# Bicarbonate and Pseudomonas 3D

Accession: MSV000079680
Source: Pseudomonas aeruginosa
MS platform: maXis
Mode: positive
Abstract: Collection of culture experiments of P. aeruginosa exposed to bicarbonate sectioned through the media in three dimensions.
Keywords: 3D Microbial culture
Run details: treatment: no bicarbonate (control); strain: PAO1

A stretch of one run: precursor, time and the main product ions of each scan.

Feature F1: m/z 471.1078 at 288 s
453.050:14 445.072:11 438.183:8 370.895:9 363.934:7 360.952:11 324.881:8 317.000:8 315.159:7 308.881:9 303.120:9 297.227:10 295.082:11 280.150:7 275.106:8 272.094:7 270.022:7 266.896:8 266.065:12 265.961:9 265.054:8 249.102:7 248.048:22 247.048:100 247.010:11 245.118:8 233.116:7 223.065:10 222.878:8 214.953:7 213.975:8 200.898:11 196.901:7 164.931:11 139.078:14 129.103:10

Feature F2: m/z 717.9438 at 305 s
618.208:9 602.247:11 522.164:14 513.263:11 506.239:11 504.266:42 489.303:25 488.302:30 487.792:15 487.270:11 486.818:12 486.289:16 485.283:43 468.317:18 467.316:18 466.320:33 450.328:10 449.314:16 448.307:37 447.200:16 433.316:10 432.304:18 431.386:12 431.332:27 431.297:46 430.371:10 430.294:100 414.299:10 413.288:40 412.289:87 412.196:13 338.246:9 337.245:12 311.156:9 309.168:9 116.076:10

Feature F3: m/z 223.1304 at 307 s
211.022:9 207.058:25 205.098:10 198.074:12 194.077:12 181.085:12 180.066:7 179.089:11 179.059:100 177.974:16 170.059:22 168.094:12 165.793:7 153.841:8 153.809:5 153.068:9 153.043:12 152.088:15 152.052:9 133.063:10 129.049:7 128.060:11 124.029:10 123.998:12 117.055:11 102.033:12 99.919:6 97.972:11

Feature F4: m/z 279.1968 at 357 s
277.160:12 262.823:14 259.165:12 231.114:14 225.081:22 204.089:12 203.090:22 202.111:16 202.086:13 190.084:24 189.073:15 188.071:16 187.053:12 183.069:13 179.052:12 179.002:13 177.066:24 176.066:73 175.061:95 173.078:18 171.136:18 150.023:11 149.025:23 148.075:15 147.066:100 146.058:21 142.070:15 136.088:11 132.072:13 130.060:15 121.029:16 120.074:13 117.059:14 109.077:15 105.065:22 93.057:14

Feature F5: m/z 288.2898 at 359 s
286.178:23 271.281:12 270.275:15 268.171:11 242.257:14 228.162:11 216.131:12 211.089:11 208.078:13 202.086:12 198.085:18 189.007:12 187.067:13 186.055:33 185.077:34 184.077:70 183.077:25 176.070:33 175.062:100 174.054:11 172.076:26 170.019:12 163.067:16 161.041:11 160.075:19 159.069:25 158.062:32 154.070:14 148.065:14 146.060:44 136.976:15 130.066:13 121.103:12 116.055:11 104.062:13 99.025:12

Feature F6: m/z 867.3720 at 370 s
670.930:2 579.944:2 577.405:3 575.129:2 551.849:2 503.029:2 457.170:5 456.182:3 455.172:15 454.242:2 454.170:35 453.168:100 433.242:2 431.093:2 429.094:2 406.954:2 404.013:2 371.336:2 328.074:2 213.161:2

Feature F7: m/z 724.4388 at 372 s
708.359:5 690.204:6 667.125:5 652.806:9 577.133:5 572.134:6 552.475:5 538.307:5 469.080:5 454.177:9 453.177:11 450.991:5 450.181:4 440.763:7 439.194:12 438.271:8 438.199:32 437.855:5 437.194:100 428.159:8 425.223:6 420.356:6 399.248:5 349.117:6 329.079:6 315.201:5 312.205:4 308.159:5 302.877:5 293.153:5 269.043:6 244.894:5 232.879:5 225.095:6 181.013:6 119.081:5

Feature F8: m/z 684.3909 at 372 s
438.197:7 437.199:10 273.206:4 272.201:34 271.189:22 270.186:100

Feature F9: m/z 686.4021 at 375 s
683.329:16 605.048:6 549.082:7 527.158:6 526.218:7 513.105:6 473.001:6 438.191:6 437.196:19 433.084:6 397.204:8 361.307:6 350.090:6 344.965:8 341.199:8 338.853:6 304.068:6 295.177:6 274.199:6 273.232:10 273.202:22 272.256:7 272.201:100 272.165:7 271.188:10 270.247:7 270.183:28 269.206:7 269.124:7 258.890:6 211.085:6 199.166:7 196.028:7 185.972:8 160.068:8 150.930:7

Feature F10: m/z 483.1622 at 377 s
441.305:8 411.082:8 405.175:10 385.050:10 383.180:10 372.992:10 362.858:11 311.149:9 310.889:8 303.258:9 300.181:8 291.192:9 289.200:9 289.174:12 288.196:100 284.042:12 281.162:9 274.212:13 272.205:8 254.850:12 253.190:11 252.849:12 251.214:11 243.092:9 209.106:8 204.970:13 203.022:14 195.100:11 189.097:11 181.122:9 171.089:10 164.921:13 162.072:12 159.068:9 142.948:11 111.121:8

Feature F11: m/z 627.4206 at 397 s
578.140:12 495.160:12 477.147:13 445.851:12 427.111:14 417.763:14 395.175:16 367.252:12 361.239:11 361.182:16 360.872:13 347.047:12 345.132:14 344.095:13 340.198:13 332.201:12 323.277:12 319.230:14 317.215:14 317.141:13 316.237:12 315.223:24 314.252:23 314.212:100 310.809:12 309.206:12 306.907:14 296.210:12 294.997:11 285.219:13 249.180:14 217.103:19 207.110:13 164.918:11 142.942:12 111.067:13

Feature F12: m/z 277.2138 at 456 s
242.179:5 237.123:5 218.173:5 216.097:5 215.124:6 202.086:11 191.062:8 188.069:12 185.959:9 176.068:6 175.065:41 170.063:7 167.036:6 156.085:6 153.043:9 150.028:5 149.024:100 148.920:7 147.065:18 146.062:12 140.108:7 134.072:7 133.056:9 132.859:6 131.067:5 130.066:8 128.062:6 127.871:5 121.031:19 109.104:5 105.052:6 105.034:7 93.059:5 93.038:9 80.876:9 69.946:6

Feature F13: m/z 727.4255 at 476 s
727.424:100 709.296:13 667.264:16 626.525:13 590.530:17 589.518:44 582.369:13 581.367:15 503.252:22 473.240:14 439.729:12 435.302:20 435.296:30 429.180:14 425.248:17 425.015:13 375.943:14 349.277:14 325.132:12 315.103:18 307.210:13 291.220:13 283.269:12 265.271:18 191.180:14 171.047:13 164.919:12 147.080:15 146.000:13 144.950:12 142.949:12 135.116:19 135.061:17 134.975:16 109.106:20 96.926:14

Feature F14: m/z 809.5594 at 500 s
809.558:100 806.580:11 805.589:13 789.591:16 750.480:11 688.262:12 578.532:11 554.232:10 553.250:9 521.519:11 518.310:10 513.276:9 497.245:11 481.290:10 477.234:11 467.106:10 451.409:15 450.383:10 444.145:9 420.791:12 417.264:9 415.208:9 406.236:11 404.903:9 392.280:10 377.964:10 363.245:19 340.869:10 289.157:11 244.088:11 206.758:12 198.233:12 195.003:15 184.068:12 182.119:11 87.044:15

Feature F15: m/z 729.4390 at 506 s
729.438:100 668.013:9 633.452:11 592.541:10 591.594:14 591.534:24 590.519:16 589.587:12 589.520:27 584.394:9 583.377:21 539.410:9 531.289:13 437.322:15 407.273:14 405.310:8 391.277:17 379.330:9 378.335:25 377.272:11 375.277:14 350.262:12 321.190:9 316.105:15 315.099:16 270.003:9 259.105:9 239.162:11 211.128:9 202.038:9 184.072:9 171.073:10 151.170:9 137.136:9 127.110:10 125.137:12

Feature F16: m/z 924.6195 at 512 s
924.622:13 923.019:25 922.014:100 921.903:13 598.249:9 595.922:9 595.597:9 594.404:11 593.542:15 592.538:37 591.538:53 589.519:18 561.511:9 556.164:9 478.735:9 455.181:9 432.320:11 429.259:10 414.055:14 369.240:9 353.267:9 334.089:9 321.205:9 319.259:11 305.992:12 287.197:17 282.865:11 279.269:11 264.264:9 262.897:10 202.036:9 163.081:12 162.076:21 111.122:10 109.102:12 95.091:10

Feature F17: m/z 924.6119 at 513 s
923.002:31 922.609:9 922.004:100 793.348:8 764.490:8 740.543:8 599.503:12 592.534:26 591.532:41 590.517:15 589.518:20 560.487:10 539.128:8 529.140:8 495.248:9 468.029:11 441.154:10 430.296:8 378.312:10 373.243:11 353.288:13 352.650:8 326.103:11 314.280:8 308.277:9 303.209:8 299.369:11 290.091:9 281.839:9 264.850:9 239.246:9 218.023:9 185.956:12 164.934:8 164.001:9 121.102:8

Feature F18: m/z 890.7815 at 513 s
689.503:12 682.989:10 615.064:11 605.547:10 562.282:13 561.506:60 561.307:15 560.500:100 560.271:11 559.175:10 548.342:11 525.211:9 523.149:9 497.147:11 488.301:11 447.990:10 423.249:11 415.244:10 401.252:12 393.288:10 377.134:11 353.269:10 351.264:9 351.118:11 350.265:9 331.216:11 323.216:9 321.275:16 313.279:14 263.161:14 233.085:11 231.086:14 227.927:12 184.068:14 164.936:18 155.185:13

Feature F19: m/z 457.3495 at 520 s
457.348:100 455.269:12 454.289:11 426.261:11 425.063:14 424.289:15 420.188:13 413.213:8 411.336:9 399.252:9 396.215:9 394.231:9 376.312:8 366.144:11 352.363:7 345.294:11 344.224:11 314.203:8 292.197:11 287.153:12 283.105:14 264.268:9 241.270:10 236.062:10 231.132:15 219.184:8 216.131:11 205.016:19 200.130:16 190.102:9 185.068:11 181.157:8 153.123:13 129.058:16 123.117:16 111.113:16

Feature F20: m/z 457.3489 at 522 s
457.351:100 455.493:15 454.490:13 438.416:12 424.355:11 403.293:11 366.327:14 355.343:13 353.360:10 352.358:10 348.282:10 337.169:10 335.289:13 311.299:10 301.256:11 293.163:12 286.311:10 265.141:9 253.086:11 241.073:10 239.175:11 236.172:14 213.245:14 203.181:13 189.010:11 182.081:12 175.000:9 172.133:15 143.063:13 137.008:11 127.034:12 123.115:16 123.059:10 121.096:11 118.087:10 93.065:10

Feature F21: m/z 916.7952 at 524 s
912.599:14 811.247:7 589.530:8 579.546:7 578.536:12 564.301:6 563.263:11 562.506:16 561.506:59 560.577:10 560.503:100 560.135:7 558.372:10 555.201:6 554.916:8 551.134:7 498.217:6 487.085:7 431.212:6 423.340:6 414.240:6 403.066:7 391.269:7 382.208:7 381.392:7 379.290:6 377.304:8 376.319:7 375.289:11 366.224:6 267.266:7 265.103:6 197.224:8 193.125:6 192.160:7 162.072:6

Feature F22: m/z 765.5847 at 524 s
759.640:7 661.305:7 592.548:7 561.373:8 538.224:7 441.259:8 433.812:9 411.296:7 411.139:7 410.296:31 409.294:100 408.278:7 407.262:8 395.230:7 380.287:10 379.279:10 378.200:8 377.366:10 373.226:7 373.195:10 371.270:8 355.366:7 337.169:9 299.032:7 251.003:8 246.130:7 234.967:7 227.070:7 224.245:8 199.164:7 199.071:7 185.079:16 184.073:7 164.011:8 152.093:7 107.969:9

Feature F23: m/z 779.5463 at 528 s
779.547:100 763.453:7 589.528:8 560.488:8 495.585:7 472.258:10 469.231:9 452.279:8 443.274:7 437.264:7 425.318:7 425.174:9 421.342:7 417.321:8 402.136:10 389.357:8 386.741:8 382.258:7 377.308:7 375.291:8 368.403:11 363.259:10 350.720:8 339.149:9 320.236:8 309.269:7 280.239:7 257.255:7 232.054:11 224.108:9 209.158:7 202.861:9 185.081:9 184.071:8 133.089:12 127.074:9

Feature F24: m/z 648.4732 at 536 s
648.471:100 619.875:15 533.365:15 481.250:14 447.330:17 395.116:15 393.292:13 392.327:15 375.934:15 372.289:14 367.271:14 363.244:14 361.265:15 356.813:15 352.255:14 351.231:18 347.255:30 343.126:13 337.196:21 336.268:14 335.251:16 334.282:17 333.267:14 327.235:13 322.199:14 320.666:17 319.265:15 305.244:15 304.273:15 286.180:18 235.144:18 228.119:19 210.024:14 192.193:17 180.905:20 93.067:14

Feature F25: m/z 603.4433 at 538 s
603.447:100 601.472:11 560.505:18 481.308:14 467.373:13 446.373:12 444.879:13 426.036:13 379.284:12 377.308:11 355.921:12 339.282:19 325.238:12 321.240:19 319.262:12 302.179:13 293.177:11 292.157:10 291.223:21 284.089:11 280.136:12 279.116:10 269.239:12 264.029:10 260.168:23 249.155:11 248.174:13 237.087:11 235.016:11 226.077:15 225.132:15 219.167:11 216.108:14 209.100:11 201.028:12 178.109:12

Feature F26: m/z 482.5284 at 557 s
482.529:100 480.548:24 480.515:16 464.519:27 439.139:15 407.070:14 381.303:14 371.217:13 352.326:13 331.191:19 322.881:13 322.142:13 298.953:15 283.276:17 277.219:13 267.214:13 260.169:14 259.280:13 258.278:21 254.287:14 249.158:13 233.917:13 226.257:13 213.057:14 200.006:13 192.058:13 189.007:13 179.145:14 171.021:16 151.114:14 145.095:17 143.086:15 133.093:13 118.064:15 116.055:27 101.071:15

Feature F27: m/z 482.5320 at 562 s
482.531:100 480.543:34 480.406:13 466.530:12 464.525:10 447.275:14 436.325:15 417.369:12 417.341:17 367.195:11 366.403:13 346.289:10 340.293:10 337.220:11 333.278:16 303.299:10 286.309:14 282.312:29 280.226:12 264.200:12 256.271:17 254.286:26 235.174:11 228.240:14 213.088:16 187.025:14 166.095:14 163.116:12 133.100:11 131.089:14 129.090:14 123.119:10 119.051:12 116.053:12 109.100:13 101.065:10

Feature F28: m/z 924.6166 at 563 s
924.620:19 923.013:19 922.244:12 922.008:87 863.679:14 762.494:13 754.504:16 729.302:12 593.546:13 592.535:55 591.534:100 590.516:21 589.519:21 561.575:15 560.503:14 541.452:12 489.057:17 487.392:16 454.493:12 447.389:11 424.215:13 423.115:13 374.033:12 360.265:16 354.310:12 353.304:22 339.289:16 337.282:12 313.272:12 306.983:14 299.128:13 293.214:12 184.071:12 164.085:12 162.075:32 127.040:17

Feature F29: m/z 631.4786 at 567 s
631.474:100 629.516:13 628.901:14 628.439:11 615.597:12 587.354:12 563.608:15 513.011:11 453.337:15 389.341:12 371.301:13 361.258:13 351.241:12 350.262:11 349.266:17 347.296:12 335.208:14 333.253:11 331.137:13 323.220:11 321.229:12 321.144:12 303.230:13 295.154:12 293.238:11 291.192:11 271.235:13 260.165:14 232.964:16 227.193:16 209.014:13 203.142:12 195.117:11 184.077:13 173.162:14 123.112:13

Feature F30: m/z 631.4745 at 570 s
631.471:100 629.357:11 478.055:12 461.358:12 459.371:10 411.341:10 405.312:9 385.276:12 377.304:14 375.257:10 361.315:10 329.212:11 328.127:10 321.179:10 319.244:12 310.203:10 309.184:13 308.158:13 303.199:13 298.970:11 295.157:9 291.206:12 267.266:12 267.168:11 266.178:9 264.278:11 260.166:13 249.183:9 247.169:9 225.166:10 218.094:11 150.104:10 133.065:10 113.081:15 107.091:14 95.083:12
